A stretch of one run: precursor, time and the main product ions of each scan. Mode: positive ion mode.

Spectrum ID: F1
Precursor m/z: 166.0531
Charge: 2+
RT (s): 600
m/e | Relative intensity
:-: | :-:
56.0504 | 29
74.0245 | 100
74.0608 | 6
75.0272 | 18
78.0424 | 8
78.0544 | 21
78.0669 | 22
78.0768 | 20
78.0859 | 7
78.0914 | 6
102.0553 | 19
108.3957 | 5
121.9344 | 8
121.9483 | 8
121.9566 | 23
121.9824 | 27
122.0009 | 22
122.0208 | 7
126.4142 | 5
126.4335 | 5
149.0274 | 16
166.0539 | 14
END

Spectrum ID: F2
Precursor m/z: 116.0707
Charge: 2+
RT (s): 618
m/e | Relative intensity
:-: | :-:
70.0659 | 100
78.0349 | 22
78.0430 | 21
78.0470 | 29
78.0543 | 44
78.0598 | 45
78.0665 | 58
78.0725 | 39
78.0821 | 64
78.0913 | 37
93.5081 | 20
93.5151 | 21
93.8165 | 21
107.8772 | 19
121.9127 | 17
121.9380 | 26
121.9619 | 84
121.9752 | 36
121.9868 | 87
122.0042 | 87
122.0237 | 22
125.8257 | 41
END

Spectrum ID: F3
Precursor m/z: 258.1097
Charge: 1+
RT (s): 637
m/e | Relative intensity
:-: | :-:
60.0816 | 7
71.0738 | 5
78.0564 | 4
78.0648 | 2
78.0735 | 3
78.0773 | 3
86.0971 | 14
98.9847 | 8
104.1075 | 100
121.9589 | 4
121.9765 | 3
121.9877 | 2
122.0004 | 4
125.0000 | 15
184.0730 | 7
213.1013 | 2
258.1100 | 30
END

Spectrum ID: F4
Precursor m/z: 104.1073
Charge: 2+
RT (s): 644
m/e | Relative intensity
:-: | :-:
54.2220 | 1
58.0660 | 4
59.0740 | 2
60.0816 | 35
61.5141 | 1
78.0367 | 2
78.0586 | 7
78.0672 | 3
78.0724 | 3
78.0779 | 4
78.0838 | 4
78.0894 | 1
78.0942 | 2
104.1075 | 100
108.4643 | 2
115.2320 | 1
121.9381 | 2
121.9483 | 1
121.9642 | 7
121.9801 | 7
121.9907 | 3
122.0017 | 5
END

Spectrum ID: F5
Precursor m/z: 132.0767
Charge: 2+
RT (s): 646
m/e | Relative intensity
:-: | :-:
78.0245 | 2
78.0483 | 4
78.0586 | 10
78.0698 | 10
78.0784 | 6
78.0841 | 4
78.0919 | 5
87.0561 | 5
90.0556 | 100
93.8190 | 3
114.0669 | 4
121.9406 | 3
121.9621 | 10
121.9838 | 14
121.9990 | 3
122.0100 | 7
122.0260 | 4
126.5770 | 3
126.6009 | 3
132.0770 | 52
END

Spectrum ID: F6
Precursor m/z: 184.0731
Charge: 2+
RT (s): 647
m/e | Relative intensity
:-: | :-:
54.2220 | 2
60.0816 | 8
71.0737 | 9
78.0446 | 4
78.0576 | 12
78.0658 | 4
78.0710 | 6
78.0760 | 4
78.0821 | 8
78.0865 | 3
78.0919 | 4
86.0971 | 44
93.8148 | 2
98.9849 | 20
104.1075 | 3
121.9579 | 10
121.9846 | 14
122.0051 | 11
122.0255 | 3
125.0002 | 24
179.6029 | 3
184.0735 | 100
END

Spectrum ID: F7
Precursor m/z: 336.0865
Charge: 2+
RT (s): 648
m/e | Relative intensity
:-: | :-:
56.0503 | 3
60.0816 | 5
71.0737 | 9
78.0538 | 3
78.0596 | 3
78.0671 | 5
78.0776 | 5
86.0971 | 25
96.9955 | 4
104.1075 | 72
121.9595 | 6
121.9757 | 3
121.9869 | 5
122.0073 | 5
176.9615 | 56
182.0841 | 11
184.9668 | 17
202.9770 | 64
213.0596 | 4
262.0505 | 11
318.0757 | 6
336.0871 | 100
END

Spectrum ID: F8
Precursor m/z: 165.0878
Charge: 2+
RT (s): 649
m/e | Relative intensity
:-: | :-:
60.0575 | 3
78.0343 | 2
78.0483 | 2
78.0566 | 7
78.0653 | 4
78.0705 | 10
78.0773 | 2
78.0810 | 9
78.0925 | 4
87.0528 | 3
88.0608 | 7
89.0685 | 15
100.0564 | 9
102.0718 | 7
118.0795 | 100
121.9611 | 8
121.9768 | 5
121.9880 | 11
122.0095 | 6
122.0295 | 3
165.0882 | 19
178.1109 | 2
END

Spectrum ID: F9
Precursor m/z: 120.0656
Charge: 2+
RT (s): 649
m/e | Relative intensity
:-: | :-:
56.0503 | 80
57.0344 | 7
74.0608 | 100
78.0539 | 8
78.0591 | 24
78.0717 | 27
78.0777 | 8
78.0821 | 23
78.0882 | 10
93.2392 | 6
102.0556 | 21
103.0544 | 6
107.5241 | 5
120.0661 | 5
121.9657 | 20
121.9804 | 24
121.9930 | 30
122.0122 | 17
122.0318 | 6
125.4484 | 5
125.4599 | 5
125.4694 | 6
END

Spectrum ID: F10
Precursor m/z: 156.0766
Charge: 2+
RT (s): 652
m/e | Relative intensity
:-: | :-:
78.0463 | 2
78.0567 | 4
78.0679 | 4
78.0733 | 2
78.0816 | 5
82.0531 | 5
83.0611 | 15
93.0453 | 10
95.0610 | 7
110.0717 | 100
121.9571 | 3
121.9679 | 2
121.9792 | 4
121.9899 | 3
122.0069 | 6
156.0769 | 17
END

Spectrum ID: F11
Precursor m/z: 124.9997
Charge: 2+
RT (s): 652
m/e | Relative intensity
:-: | :-:
60.0575 | 47
78.0360 | 6
78.0470 | 10
78.0571 | 22
78.0683 | 63
78.0728 | 10
78.0809 | 23
78.0938 | 8
93.8165 | 5
98.9847 | 100
107.0660 | 10
107.8251 | 6
107.8330 | 8
121.9543 | 8
121.9651 | 18
121.9743 | 6
121.9854 | 25
121.9923 | 8
122.0009 | 9
122.0113 | 9
122.0260 | 7
125.0000 | 78
END

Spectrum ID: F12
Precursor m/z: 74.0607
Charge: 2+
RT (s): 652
m/e | Relative intensity
:-: | :-:
54.2201 | 3
56.0503 | 100
57.0343 | 50
74.0608 | 70
78.0355 | 4
78.0413 | 5
78.0460 | 8
78.0571 | 20
78.0670 | 13
78.0720 | 5
78.0752 | 5
78.0805 | 17
78.0889 | 4
78.0931 | 5
81.5643 | 3
END

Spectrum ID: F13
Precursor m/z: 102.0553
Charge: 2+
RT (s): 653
m/e | Relative intensity
:-: | :-:
56.0503 | 100
58.0660 | 7
74.0972 | 11
78.0437 | 2
78.0487 | 3
78.0559 | 6
78.0613 | 3
78.0697 | 10
78.0736 | 3
78.0788 | 9
78.0842 | 4
78.0885 | 4
78.0941 | 3
84.0449 | 5
93.8126 | 2
102.0554 | 8
END

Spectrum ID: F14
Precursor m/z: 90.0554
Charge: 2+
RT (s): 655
m/e | Relative intensity
:-: | :-:
54.2095 | 7
70.0657 | 10
72.0816 | 100
78.0357 | 9
78.0454 | 11
78.0503 | 6
78.0599 | 35
78.0685 | 20
78.0740 | 17
78.0805 | 24
78.0863 | 20
78.0922 | 8
87.8643 | 7
90.0556 | 34
93.8160 | 7
94.4169 | 8
104.4874 | 7
104.8730 | 7
108.9225 | 7
108.9381 | 8
108.9489 | 12
108.9592 | 6
END

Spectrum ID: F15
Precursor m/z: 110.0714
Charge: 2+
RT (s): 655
m/e | Relative intensity
:-: | :-:
56.0503 | 18
78.0491 | 6
78.0575 | 15
78.0628 | 6
78.0663 | 4
78.0715 | 12
78.0771 | 6
78.0826 | 13
78.0932 | 6
81.0455 | 7
82.0527 | 4
83.0611 | 77
93.0454 | 59
102.3226 | 3
110.0717 | 100
121.9492 | 3
121.9665 | 9
121.9823 | 21
121.9929 | 4
122.0040 | 15
122.0261 | 3
126.1826 | 5
END

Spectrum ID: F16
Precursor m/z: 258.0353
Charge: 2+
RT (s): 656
m/e | Relative intensity
:-: | :-:
60.0816 | 5
71.0738 | 4
86.0971 | 13
98.9847 | 8
104.1075 | 100
125.0000 | 15
184.0733 | 8
END

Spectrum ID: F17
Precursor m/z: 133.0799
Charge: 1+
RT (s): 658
m/e | Relative intensity
:-: | :-:
78.0470 | 4
78.0574 | 7
78.0623 | 2
78.0683 | 5
78.0735 | 6
78.0820 | 5
78.0865 | 3
78.0950 | 3
87.0562 | 2
88.0594 | 4
90.0556 | 55
91.0589 | 100
115.0703 | 5
121.9508 | 2
121.9632 | 7
121.9723 | 3
121.9843 | 8
121.9936 | 5
122.0000 | 4
122.0106 | 4
122.0268 | 3
133.0813 | 58
END

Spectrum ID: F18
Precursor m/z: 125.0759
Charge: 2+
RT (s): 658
m/e | Relative intensity
:-: | :-:
54.2222 | 4
60.0574 | 99
60.3811 | 4
78.0597 | 19
78.0677 | 100
78.0799 | 16
78.0940 | 8
89.0555 | 4
98.9849 | 37
107.0658 | 31
107.7571 | 5
107.7678 | 4
107.7762 | 4
107.7831 | 4
121.9577 | 6
121.9681 | 11
121.9795 | 15
121.9908 | 14
122.0070 | 19
122.0346 | 4
122.0720 | 4
125.0765 | 4
END

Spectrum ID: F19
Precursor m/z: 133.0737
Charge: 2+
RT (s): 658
m/e | Relative intensity
:-: | :-:
78.0586 | 4
78.0711 | 3
78.0798 | 3
88.0591 | 4
90.0556 | 53
91.0588 | 100
115.0702 | 4
116.0543 | 2
121.9589 | 3
121.9818 | 4
121.9933 | 2
122.0100 | 3
END

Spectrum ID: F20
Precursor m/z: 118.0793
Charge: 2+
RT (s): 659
m/e | Relative intensity
:-: | :-:
60.0574 | 25
78.0602 | 5
78.0697 | 5
78.0823 | 5
78.0869 | 2
78.0945 | 2
87.0529 | 7
88.0607 | 7
89.0685 | 80
100.0561 | 53
108.8800 | 2
118.0795 | 100
121.9659 | 4
121.9857 | 8
122.0078 | 5
122.0323 | 2
END

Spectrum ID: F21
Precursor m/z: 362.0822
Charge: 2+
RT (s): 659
m/e | Relative intensity
:-: | :-:
71.0737 | 17
78.0572 | 5
78.0627 | 5
78.0686 | 7
78.0747 | 5
78.0835 | 9
86.0972 | 38
96.9958 | 6
98.9847 | 6
104.1076 | 8
121.9622 | 10
121.9859 | 14
122.0029 | 5
125.0000 | 8
141.0023 | 7
184.0736 | 14
202.9577 | 6
210.2600 | 9
284.1055 | 9
284.9996 | 22
344.0732 | 52
362.0838 | 100
END

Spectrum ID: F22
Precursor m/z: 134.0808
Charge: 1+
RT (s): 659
m/e | Relative intensity
:-: | :-:
78.0382 | 13
78.0431 | 8
78.0519 | 8
78.0564 | 19
78.0612 | 26
78.0703 | 24
78.0772 | 38
78.0819 | 18
78.0893 | 23
78.1003 | 7
91.0592 | 14
92.0597 | 100
121.9264 | 10
121.9443 | 11
121.9535 | 8
121.9610 | 18
121.9788 | 22
121.9896 | 50
122.0026 | 18
122.0114 | 26
134.0813 | 59
END

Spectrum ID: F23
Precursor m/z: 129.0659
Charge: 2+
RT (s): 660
m/e | Relative intensity
:-: | :-:
56.0503 | 8
78.0447 | 3
78.0531 | 5
78.0584 | 5
78.0667 | 3
78.0731 | 8
78.0778 | 4
78.0842 | 6
78.0892 | 2
83.0611 | 100
107.6112 | 2
121.9361 | 3
121.9529 | 4
121.9628 | 6
121.9707 | 2
121.9792 | 6
121.9930 | 7
122.0008 | 6
122.0133 | 5
122.0231 | 2
129.0661 | 21
END

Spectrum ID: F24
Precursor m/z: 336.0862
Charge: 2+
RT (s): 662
m/e | Relative intensity
:-: | :-:
60.0815 | 5
71.0737 | 10
78.0457 | 4
78.0574 | 10
78.0698 | 8
78.0792 | 8
86.0971 | 23
96.9958 | 4
104.1074 | 76
108.1361 | 4
121.9650 | 6
121.9776 | 7
121.9890 | 6
122.0072 | 8
176.9615 | 57
182.0839 | 9
184.9662 | 16
202.9771 | 73
262.0502 | 12
318.0764 | 5
336.0872 | 100
350.3644 | 4
END

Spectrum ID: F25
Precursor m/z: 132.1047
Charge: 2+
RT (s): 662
m/e | Relative intensity
:-: | :-:
78.0539 | 3
78.0596 | 3
78.0669 | 4
78.0771 | 3
78.0827 | 2
87.0560 | 5
90.0556 | 100
114.0667 | 2
121.9567 | 5
121.9813 | 7
122.0019 | 4
END

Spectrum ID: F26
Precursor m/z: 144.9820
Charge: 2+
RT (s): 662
m/e | Relative intensity
:-: | :-:
62.9299 | 52
78.0363 | 10
78.0455 | 19
78.0548 | 17
78.0599 | 40
78.0689 | 39
78.0761 | 22
78.0814 | 47
78.0880 | 13
78.0928 | 17
107.6559 | 11
107.6649 | 12
114.4145 | 11
121.9410 | 14
121.9580 | 26
121.9670 | 100
121.9763 | 15
121.9876 | 56
121.9999 | 18
122.0108 | 31
125.5700 | 12
125.5818 | 13
END

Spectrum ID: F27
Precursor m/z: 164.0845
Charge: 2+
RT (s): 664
m/e | Relative intensity
:-: | :-:
78.0452 | 6
78.0542 | 9
78.0597 | 12
78.0686 | 17
78.0767 | 6
78.0819 | 13
88.0655 | 16
89.0683 | 13
99.0525 | 12
99.0590 | 6
100.0561 | 6
101.0682 | 9
117.0758 | 100
117.0829 | 39
118.0791 | 23
120.0032 | 9
121.9610 | 16
121.9789 | 19
121.9943 | 10
122.0040 | 17
122.0269 | 8
164.0856 | 31
END

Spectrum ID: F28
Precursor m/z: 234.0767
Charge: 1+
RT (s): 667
m/e | Relative intensity
:-: | :-:
78.0381 | 5
78.0481 | 7
78.0573 | 16
78.0624 | 6
78.0665 | 8
78.0724 | 15
78.0788 | 10
78.0842 | 10
78.0909 | 7
112.0739 | 24
121.9179 | 6
121.9378 | 5
121.9657 | 17
121.9850 | 26
122.0066 | 22
122.0302 | 7
144.9930 | 100
163.0029 | 4
190.2323 | 4
197.1176 | 4
219.1038 | 4
234.0772 | 84
END

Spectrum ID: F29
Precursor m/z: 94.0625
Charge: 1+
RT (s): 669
m/e | Relative intensity
:-: | :-:
78.0468 | 20
78.0570 | 55
78.0622 | 38
78.0679 | 42
78.0733 | 60
78.0815 | 100
78.0867 | 41
78.0946 | 41
86.0977 | 17
94.0627 | 18
END

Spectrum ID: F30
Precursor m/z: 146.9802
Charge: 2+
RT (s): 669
m/e | Relative intensity
:-: | :-:
64.9281 | 53
78.0319 | 10
78.0367 | 11
78.0478 | 21
78.0582 | 53
78.0640 | 14
78.0691 | 46
78.0746 | 28
78.0781 | 14
78.0829 | 55
78.0874 | 12
78.0957 | 13
108.0681 | 15
108.0920 | 18
121.9414 | 16
121.9632 | 52
121.9833 | 77
121.9938 | 24
122.0100 | 49
123.9646 | 100
126.0642 | 16
126.0755 | 20
END

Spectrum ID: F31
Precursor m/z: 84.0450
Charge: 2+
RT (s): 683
m/e | Relative intensity
:-: | :-:
54.2206 | 3
56.0503 | 61
68.2334 | 2
71.4033 | 2
78.0355 | 3
78.0446 | 3
78.0491 | 2
78.0576 | 12
78.0656 | 3
78.0707 | 9
78.0760 | 4
78.0816 | 11
78.0916 | 4
84.0451 | 100
93.8106 | 3
93.8980 | 2
94.6610 | 2
95.2081 | 2
99.5445 | 2
102.2350 | 2
END

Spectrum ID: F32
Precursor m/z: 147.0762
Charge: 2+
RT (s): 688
m/e | Relative intensity
:-: | :-:
56.0502 | 7
78.0266 | 3
78.0532 | 3
78.0586 | 5
78.0660 | 5
78.0708 | 3
78.0750 | 5
78.0814 | 7
78.0909 | 5
84.0451 | 100
93.6185 | 3
101.0714 | 3
102.0556 | 3
108.0019 | 4
121.9319 | 3
121.9588 | 9
121.9808 | 12
121.9910 | 4
122.0015 | 9
123.9648 | 4
125.9676 | 4
130.0499 | 49
END

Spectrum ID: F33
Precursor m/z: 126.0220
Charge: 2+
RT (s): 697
m/e | Relative intensity
:-: | :-:
54.2068 | 3
78.0409 | 6
78.0528 | 4
78.0580 | 8
78.0704 | 9
78.0746 | 4
78.0786 | 14
78.0883 | 5
78.0927 | 3
108.0117 | 61
109.0763 | 4
121.9299 | 5
121.9527 | 8
121.9631 | 8
121.9671 | 5
121.9711 | 5
121.9758 | 12
121.9868 | 6
121.9952 | 6
122.0048 | 14
122.0227 | 5
126.0222 | 100
END

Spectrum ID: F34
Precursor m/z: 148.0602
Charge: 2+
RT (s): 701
m/e | Relative intensity
:-: | :-:
56.0504 | 6
78.0419 | 4
78.0528 | 10
78.0588 | 6
78.0627 | 8
78.0694 | 7
78.0774 | 16
78.0827 | 5
78.0906 | 7
84.0451 | 100
85.0484 | 11
102.0555 | 21
121.9570 | 14
121.9661 | 5
121.9772 | 17
121.9874 | 6
122.0026 | 17
126.6113 | 4
126.6235 | 4
129.8160 | 4
130.0500 | 12
131.0536 | 6
END

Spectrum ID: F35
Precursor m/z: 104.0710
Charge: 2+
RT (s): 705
m/e | Relative intensity
:-: | :-:
60.0817 | 7
62.9299 | 26
69.0342 | 45
78.0320 | 6
78.0460 | 9
78.0543 | 10
78.0599 | 16
78.0679 | 17
78.0751 | 12
78.0791 | 22
78.0853 | 10
86.0607 | 30
87.0447 | 100
108.7271 | 6
108.7441 | 10
121.9330 | 6
121.9505 | 6
121.9595 | 23
121.9755 | 11
121.9860 | 27
122.0077 | 24
122.0290 | 8
END

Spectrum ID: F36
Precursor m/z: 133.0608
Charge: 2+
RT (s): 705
m/e | Relative intensity
:-: | :-:
74.0245 | 100
78.0376 | 17
78.0465 | 16
78.0581 | 61
78.0665 | 16
78.0716 | 32
78.0762 | 34
78.0823 | 41
78.0928 | 20
81.9696 | 13
87.0557 | 38
93.6629 | 12
108.0546 | 18
121.9642 | 48
121.9784 | 48
121.9892 | 30
121.9988 | 40
122.0096 | 28
122.0170 | 12
126.0206 | 15
126.0302 | 17
126.0407 | 13
END

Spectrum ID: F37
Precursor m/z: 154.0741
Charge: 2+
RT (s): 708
m/e | Relative intensity
:-: | :-:
60.0574 | 9
78.0567 | 3
78.0689 | 3
78.0801 | 3
89.0555 | 100
107.0659 | 29
121.9827 | 4
122.0013 | 2
136.0638 | 25
154.0743 | 7
END

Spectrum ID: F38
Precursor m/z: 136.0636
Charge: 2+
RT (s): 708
m/e | Relative intensity
:-: | :-:
60.0575 | 7
78.0462 | 3
78.0575 | 8
78.0702 | 7
78.0802 | 9
89.0555 | 100
93.4077 | 3
107.7591 | 3
121.9379 | 2
121.9603 | 9
121.9849 | 10
122.0047 | 8
125.6852 | 4
125.6948 | 2
136.0629 | 17
END

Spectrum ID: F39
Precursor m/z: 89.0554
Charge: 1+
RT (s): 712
m/e | Relative intensity
:-: | :-:
60.0574 | 59
71.9240 | 2
78.0240 | 3
78.0460 | 6
78.0534 | 6
78.0590 | 8
78.0664 | 9
78.0771 | 10
78.0873 | 6
78.0927 | 4
87.0134 | 2
89.0555 | 100
END

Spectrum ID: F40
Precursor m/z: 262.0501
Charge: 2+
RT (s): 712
m/e | Relative intensity
:-: | :-:
60.0817 | 9
71.0737 | 12
78.0489 | 2
78.0574 | 7
78.0654 | 4
78.0709 | 5
78.0821 | 6
86.0971 | 43
96.9955 | 5
107.8466 | 2
107.8540 | 2
121.9565 | 5
121.9826 | 11
122.0043 | 7
125.8022 | 2
176.9615 | 53
184.9664 | 11
202.9770 | 65
213.0058 | 4
213.0287 | 3
244.0397 | 17
262.0506 | 100
END

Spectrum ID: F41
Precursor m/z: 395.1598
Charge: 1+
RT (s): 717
m/e | Relative intensity
:-: | :-:
60.0815 | 2
71.0737 | 4
78.0573 | 5
78.0689 | 4
78.0801 | 5
86.0971 | 16
98.9847 | 8
104.1075 | 2
121.9361 | 2
121.9602 | 5
121.9867 | 5
122.0068 | 5
125.0002 | 14
184.0734 | 100
211.1505 | 4
395.1610 | 35
END

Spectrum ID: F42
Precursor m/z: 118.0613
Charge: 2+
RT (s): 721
m/e | Relative intensity
:-: | :-:
55.0300 | 17
60.0575 | 5
72.0564 | 100
73.0404 | 31
76.0401 | 85
78.0226 | 3
78.0516 | 4
78.0574 | 9
78.0685 | 9
78.0766 | 11
78.0822 | 5
78.0902 | 5
89.0683 | 18
100.0567 | 11
101.0351 | 54
118.0614 | 65
121.9511 | 6
121.9628 | 8
121.9737 | 6
121.9847 | 9
122.0005 | 11
122.0269 | 4
END

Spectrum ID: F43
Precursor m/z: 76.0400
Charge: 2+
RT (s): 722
m/e | Relative intensity
:-: | :-:
54.2204 | 22
68.4154 | 19
76.0403 | 23
78.0434 | 35
78.0534 | 45
78.0588 | 74
78.0637 | 37
78.0688 | 100
78.0761 | 41
78.0814 | 49
78.0886 | 37
78.0931 | 20
87.3209 | 17
93.8069 | 28
END

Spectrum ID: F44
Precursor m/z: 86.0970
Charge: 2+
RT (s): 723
m/e | Relative intensity
:-: | :-:
50.7620 | 3
56.0503 | 21
56.2360 | 4
59.9278 | 4
63.3933 | 3
69.0344 | 5
71.0738 | 100
78.0453 | 11
78.0542 | 16
78.0641 | 8
78.0692 | 12
78.0756 | 11
78.0812 | 10
78.0859 | 12
78.0927 | 7
86.0971 | 84
END

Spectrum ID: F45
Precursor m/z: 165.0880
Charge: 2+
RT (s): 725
m/e | Relative intensity
:-: | :-:
60.0575 | 3
78.0438 | 4
78.0578 | 10
78.0660 | 9
78.0717 | 4
78.0775 | 9
78.0894 | 3
88.0606 | 4
89.0686 | 15
100.0560 | 8
102.0716 | 6
108.9494 | 4
118.0795 | 100
121.9585 | 10
121.9760 | 9
121.9875 | 7
121.9989 | 6
122.0095 | 5
127.0769 | 3
165.0882 | 20
180.0701 | 3
180.1079 | 3
END

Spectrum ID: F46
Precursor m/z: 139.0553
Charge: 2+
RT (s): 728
m/e | Relative intensity
:-: | :-:
77.0281 | 100
78.0320 | 19
78.0426 | 29
78.0524 | 20
78.0578 | 44
78.0671 | 65
78.0805 | 55
78.0852 | 15
78.0879 | 18
78.0926 | 22
87.3214 | 20
92.0470 | 66
108.7825 | 14
108.7920 | 17
121.9133 | 20
121.9337 | 19
121.9529 | 50
121.9634 | 28
121.9833 | 82
121.9972 | 41
122.0079 | 35
122.0219 | 17
END

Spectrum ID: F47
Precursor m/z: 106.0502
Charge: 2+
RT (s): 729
m/e | Relative intensity
:-: | :-:
60.0452 | 100
64.9281 | 11
70.0294 | 4
78.0451 | 5
78.0526 | 4
78.0585 | 7
78.0664 | 8
78.0771 | 10
78.0825 | 3
78.0877 | 3
78.0931 | 3
88.0400 | 16
106.0506 | 4
108.9107 | 4
121.9333 | 3
121.9432 | 3
121.9590 | 11
121.9686 | 3
121.9750 | 3
121.9856 | 7
121.9953 | 5
122.0068 | 8
END

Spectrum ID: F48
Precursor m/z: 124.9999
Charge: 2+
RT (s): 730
m/e | Relative intensity
:-: | :-:
76.6481 | 4
78.0377 | 3
78.0456 | 6
78.0582 | 20
78.0658 | 10
78.0709 | 9
78.0757 | 12
78.0815 | 14
78.0913 | 7
78.1124 | 5
88.1261 | 4
98.9847 | 100
108.3245 | 5
108.3387 | 8
116.9955 | 5
121.9173 | 4
121.9418 | 5
121.9565 | 18
121.9812 | 32
122.0028 | 22
122.0230 | 5
125.0000 | 81
END

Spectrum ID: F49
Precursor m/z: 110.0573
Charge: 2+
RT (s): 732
m/e | Relative intensity
:-: | :-:
63.0490 | 100
78.0457 | 6
78.0536 | 7
78.0590 | 7
78.0674 | 14
78.0776 | 15
78.0884 | 5
83.0613 | 5
92.0471 | 14
93.0452 | 4
93.6161 | 3
93.8079 | 4
107.9941 | 3
121.9422 | 3
121.9586 | 14
121.9737 | 6
121.9845 | 16
122.0054 | 12
122.0250 | 4
125.9535 | 3
125.9637 | 6
125.9746 | 4
END

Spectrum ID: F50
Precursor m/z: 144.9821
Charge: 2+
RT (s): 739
m/e | Relative intensity
:-: | :-:
54.2068 | 3
62.9299 | 53
78.0467 | 6
78.0564 | 16
78.0617 | 3
78.0660 | 9
78.0712 | 4
78.0738 | 5
78.0785 | 14
78.0859 | 4
78.0911 | 6
108.7127 | 3
121.9386 | 4
121.9570 | 14
121.9667 | 100
121.9873 | 9
121.9919 | 4
122.0005 | 14
122.0252 | 4
126.7913 | 3
126.8049 | 4
144.9826 | 7
END

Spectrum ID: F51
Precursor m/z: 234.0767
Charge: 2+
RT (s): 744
m/e | Relative intensity
:-: | :-:
54.2223 | 4
78.0566 | 15
78.0689 | 21
78.0750 | 13
78.0841 | 11
78.0931 | 9
93.8074 | 5
108.6793 | 5
112.0739 | 19
121.9588 | 14
121.9829 | 31
121.9946 | 12
122.0023 | 10
122.0124 | 9
122.0294 | 5
126.7422 | 5
126.7546 | 4
126.7673 | 7
126.7874 | 5
144.9932 | 100
213.6624 | 9
234.0774 | 90
END

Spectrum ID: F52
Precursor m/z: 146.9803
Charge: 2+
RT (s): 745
m/e | Relative intensity
:-: | :-:
64.9281 | 53
78.0255 | 8
78.0452 | 8
78.0497 | 9
78.0579 | 40
78.0673 | 17
78.0721 | 14
78.0781 | 35
78.0835 | 12
78.0899 | 12
108.8201 | 9
108.8374 | 10
121.9386 | 8
121.9653 | 26
121.9832 | 46
121.9911 | 16
122.0047 | 40
122.0134 | 9
122.0253 | 18
123.9647 | 100
126.9482 | 12
146.9808 | 9
END

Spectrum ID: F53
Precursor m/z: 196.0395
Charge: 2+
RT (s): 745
m/e | Relative intensity
:-: | :-:
61.0026 | 23
78.0464 | 8
78.0604 | 20
78.0704 | 24
78.0816 | 27
78.0934 | 9
89.0370 | 26
90.0009 | 12
93.8112 | 7
103.0257 | 32
108.0114 | 11
108.1323 | 7
121.9624 | 22
121.9816 | 25
122.0049 | 22
122.0284 | 8
126.1070 | 7
126.1168 | 7
149.0308 | 21
150.0343 | 100
196.0405 | 10
218.3515 | 7
END

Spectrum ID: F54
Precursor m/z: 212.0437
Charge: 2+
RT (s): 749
m/e | Relative intensity
:-: | :-:
58.0660 | 100
59.0501 | 16
72.0816 | 82
78.0573 | 12
78.0656 | 11
78.0768 | 16
88.0764 | 27
90.0554 | 13
90.0919 | 92
114.0664 | 11
121.9549 | 14
121.9826 | 21
122.0043 | 16
123.0114 | 69
168.0688 | 36
END

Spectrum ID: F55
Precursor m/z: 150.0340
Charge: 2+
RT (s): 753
m/e | Relative intensity
:-: | :-:
54.2067 | 4
61.0026 | 46
78.0450 | 5
78.0529 | 8
78.0583 | 8
78.0664 | 16
78.0721 | 6
78.0778 | 16
78.0835 | 4
78.0883 | 5
87.4421 | 3
90.0007 | 19
93.8076 | 4
103.0258 | 100
108.0110 | 25
108.6066 | 4
121.9548 | 14
121.9813 | 22
121.9931 | 4
122.0008 | 15
122.0228 | 4
150.0345 | 41
END

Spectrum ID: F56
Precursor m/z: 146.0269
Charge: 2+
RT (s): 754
m/e | Relative intensity
:-: | :-:
58.9960 | 47
78.0350 | 11
78.0448 | 12
78.0545 | 13
78.0598 | 22
78.0688 | 42
78.0740 | 11
78.0820 | 37
78.0934 | 11
86.9905 | 12
100.0221 | 100
105.0006 | 11
121.9388 | 12
121.9580 | 37
121.9771 | 29
121.9883 | 23
122.0013 | 35
122.0125 | 17
122.0258 | 15
126.6340 | 12
126.6817 | 11
146.0271 | 23
END

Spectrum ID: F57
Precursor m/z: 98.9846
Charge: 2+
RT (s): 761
m/e | Relative intensity
:-: | :-:
54.2077 | 1
74.5188 | 1
78.0442 | 1
78.0487 | 1
78.0553 | 2
78.0608 | 1
78.0674 | 2
78.0726 | 1
78.0768 | 1
78.0823 | 2
78.0912 | 1
96.9581 | 1
98.9847 | 100
108.5629 | 1
108.5852 | 1
116.9951 | 5
END

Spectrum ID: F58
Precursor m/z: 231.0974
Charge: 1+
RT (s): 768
m/e | Relative intensity
:-: | :-:
70.0659 | 100
78.0430 | 2
78.0478 | 4
78.0564 | 10
78.0604 | 2
78.0646 | 4
78.0700 | 5
78.0755 | 5
78.0812 | 6
78.0862 | 3
78.0915 | 3
121.9374 | 3
121.9534 | 4
121.9641 | 6
121.9809 | 14
121.9888 | 3
122.0024 | 11
122.0229 | 3
213.1228 | 2
231.0974 | 25
END

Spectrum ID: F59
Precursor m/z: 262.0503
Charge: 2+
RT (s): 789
m/e | Relative intensity
:-: | :-:
60.0816 | 7
71.0738 | 10
78.0483 | 3
78.0588 | 8
78.0682 | 7
78.0813 | 8
78.0940 | 3
86.0971 | 36
96.9955 | 4
121.9582 | 5
121.9691 | 4
121.9891 | 9
122.0030 | 5
122.0141 | 3
122.0276 | 3
176.9616 | 53
179.4959 | 3
184.9666 | 11
202.9770 | 60
215.2092 | 3
244.0407 | 15
262.0508 | 100
END

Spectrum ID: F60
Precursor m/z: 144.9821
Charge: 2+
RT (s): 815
m/e | Relative intensity
:-: | :-:
62.9299 | 55
78.0460 | 5
78.0543 | 7
78.0597 | 8
78.0688 | 12
78.0730 | 4
78.0797 | 15
78.0845 | 4
78.0908 | 6
93.9061 | 2
93.9188 | 3
97.4210 | 3
108.3660 | 3
121.9669 | 100
121.9884 | 9
121.9995 | 12
122.0107 | 6
122.0222 | 3
122.0312 | 3
126.3884 | 3
127.3025 | 3
144.9821 | 6
END

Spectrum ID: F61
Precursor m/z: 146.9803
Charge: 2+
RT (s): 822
m/e | Relative intensity
:-: | :-:
64.9280 | 49
78.0337 | 9
78.0439 | 12
78.0533 | 14
78.0588 | 19
78.0638 | 8
78.0678 | 30
78.0753 | 9
78.0807 | 26
78.0881 | 8
78.0922 | 8
108.2094 | 7
108.2201 | 8
121.9375 | 8
121.9584 | 26
121.9751 | 23
121.9869 | 24
121.9995 | 29
122.0236 | 11
123.9647 | 100
126.2090 | 7
126.2216 | 9
END

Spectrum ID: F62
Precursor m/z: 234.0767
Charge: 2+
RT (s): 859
m/e | Relative intensity
:-: | :-:
78.0446 | 16
78.0558 | 38
78.0659 | 29
78.0742 | 18
78.0796 | 37
78.0875 | 10
78.0922 | 9
108.1548 | 11
112.0736 | 25
121.9330 | 10
121.9529 | 26
121.9640 | 21
121.9739 | 23
121.9847 | 30
121.9925 | 15
122.0017 | 32
122.0159 | 13
122.0262 | 9
126.1546 | 10
144.9930 | 100
213.6431 | 16
234.0773 | 98
END

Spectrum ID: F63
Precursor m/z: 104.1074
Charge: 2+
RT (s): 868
m/e | Relative intensity
:-: | :-:
58.0659 | 5
59.0737 | 2
60.0816 | 36
78.0426 | 2
78.0474 | 2
78.0514 | 2
78.0561 | 6
78.0656 | 5
78.0704 | 3
78.0778 | 5
78.0823 | 3
78.0893 | 2
104.1075 | 100
108.2387 | 2
121.9382 | 3
121.9554 | 7
121.9649 | 2
121.9731 | 4
121.9841 | 4
121.9928 | 6
122.0070 | 2
122.0151 | 2
END

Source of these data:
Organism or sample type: Mus musculus
Acquired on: Thermo Q Exactive HF hybrid Orbitrap
Study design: Mouse pancreatic cancer cells were treated with the glutamine antagonist DON, its pro-drug DRP-104, or vehicle to study effects on cellular metabolism. The design compares treated and vehicle cells by untargeted HILIC LC-MS metabolomics.
Treatment: vehicle (control)
Material: cultured cells
Sample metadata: chromatography: HILIC; SeQuant ZIC- pHILIC (150 x 2.1mm, 5um); vehicle: Vehicle
Data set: Targeting Pancreatic Cancer Metabolic Dependencies through Glutamine Antagonism.
